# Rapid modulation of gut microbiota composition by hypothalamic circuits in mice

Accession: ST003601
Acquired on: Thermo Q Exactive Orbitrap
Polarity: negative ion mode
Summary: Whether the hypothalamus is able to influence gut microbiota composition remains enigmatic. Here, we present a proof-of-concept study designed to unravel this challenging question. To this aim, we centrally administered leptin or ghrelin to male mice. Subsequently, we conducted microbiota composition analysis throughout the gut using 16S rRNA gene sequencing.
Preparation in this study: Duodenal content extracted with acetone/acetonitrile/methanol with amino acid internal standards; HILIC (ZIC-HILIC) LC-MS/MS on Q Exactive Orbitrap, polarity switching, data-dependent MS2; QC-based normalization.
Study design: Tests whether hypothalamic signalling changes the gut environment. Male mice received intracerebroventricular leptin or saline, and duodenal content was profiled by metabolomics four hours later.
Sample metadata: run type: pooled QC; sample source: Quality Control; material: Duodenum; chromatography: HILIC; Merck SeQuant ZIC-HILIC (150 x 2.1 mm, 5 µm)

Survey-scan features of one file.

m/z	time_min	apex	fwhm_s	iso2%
325.2387	4.34	4.2e4	141	-
179.0358	4.34	3.8e4	52	-
453.3045	4.34	2.5e4	56	-
329.0853	4.39	5.8e5	13	-
103.0047	4.39	4.7e5	33	-
304.0632	4.39	4.1e5	13	-
280.0784	4.39	3.5e5	16	-
329.1028	4.39	3.0e5	16	-
253.0599	4.39	3.0e5	16	-
266.0892	4.39	1.9e5	13	-
208.0290	4.39	1.8e5	13	-
528.2624	4.39	1.5e5	26	-
261.1091	4.39	1.5e5	13	-
494.3122	4.39	1.3e5	23	-
186.0782	4.39	9.0e4	20	-
771.5211	4.39	8.4e4	20	-
166.0519	4.39	5.3e4	49	-
84.9436	4.39	4.6e4	59	-
122.0261	4.39	3.9e4	59	-
210.0447	4.39	3.4e4	13	-
188.0107	4.39	3.2e4	13	-
773.5369	4.45	4.7e5	20	-
218.0674	4.45	4.0e5	13	-
371.1938	4.45	1.6e5	16	-
91.0278	4.45	1.5e5	52	-
251.0596	4.45	1.2e5	19	-
511.2546	4.45	1.0e5	23	-
422.1529	4.45	1.0e5	23	-
351.1159	4.45	8.9e4	23	-
376.1185	4.45	7.8e4	13	-
521.2384	4.45	7.2e4	20	-
328.1517	4.45	5.4e4	29	-
326.0941	4.45	5.3e4	16	-
158.0470	4.45	3.9e4	16	-
313.2386	4.45	3.2e4	82	-
157.0518	4.45	2.8e4	33	-
775.5509	4.50	2.4e5	26	-
229.0058	4.50	1.9e5	49	-
130.0523	4.50	1.5e5	29	-
359.1575	4.50	1.5e5	19	-
761.5368	4.50	9.1e4	13	-
395.1343	4.50	7.1e4	19	-
410.1762	4.50	7.1e4	13	-
333.1417	4.50	5.1e4	13	-
137.0003	4.50	4.2e4	19	-
416.1927	4.50	4.2e4	20	-
127.0048	4.50	2.8e4	32	-
561.2746	4.50	2.6e4	23	-
180.9822	4.56	4.7e5	16	-
173.0058	4.56	4.0e5	16	-
288.1199	4.56	2.5e5	19	-
198.0273	4.56	1.6e5	13	-
282.0666	4.56	1.5e5	16	-
156.0312	4.56	1.4e5	16	-
330.0242	4.56	1.4e5	52	-
270.1455	4.56	1.4e5	19	-
324.0968	4.56	1.0e5	23	-
439.1610	4.56	8.3e4	29	-
203.0195	4.56	5.8e4	23	-
376.1441	4.56	5.7e4	19	-
191.0026	4.56	5.2e4	13	-
126.9303	4.56	4.2e4	161	-
152.9970	4.56	4.2e4	95	-
187.0985	4.56	3.8e4	131	-
143.0361	4.56	3.6e4	26	-
274.0233	4.56	3.5e4	42	-
79.9564	4.56	3.5e4	42	-
666.1634	4.56	2.7e4	33	-
351.1315	4.56	2.2e4	33	-
337.0388	4.61	2.3e5	19	-
90.9814	4.61	1.6e5	78	-
91.9907	4.61	1.4e5	16	-
137.0255	4.61	5.0e4	124	-
304.0497	4.61	3.7e4	19	-
396.0903	4.61	2.4e4	19	-
138.0571	4.61	2.2e4	26	-
162.0571	4.61	2.1e4	23	-
105.0204	4.66	6.5e5	13	-
119.0362	4.66	5.6e5	52	-
263.0382	4.66	2.3e5	16	-
533.1653	4.66	2.0e5	26	-
296.0809	4.66	1.8e5	26	-
130.9312	4.66	1.6e5	69	-
278.9857	4.66	1.4e5	16	-
183.0051	4.66	1.3e5	55	-
241.0467	4.66	1.0e5	16	-
255.0097	4.66	9.6e4	56	-
132.0316	4.66	8.9e4	23	-
82.9465	4.66	7.2e4	52	-
172.0275	4.66	6.8e4	49	-
308.0811	4.66	6.8e4	23	-
385.2097	4.66	6.3e4	23	-
290.0815	4.66	6.1e4	23	-
312.9289	4.66	4.5e4	42	-
701.5078	4.66	4.0e4	29	-
721.5039	4.66	4.0e4	19	-
430.1940	4.66	3.9e4	26	-
527.2677	4.66	3.9e4	16	-
128.0189	4.66	3.2e4	39	-
131.0362	4.72	5.6e5	26	-
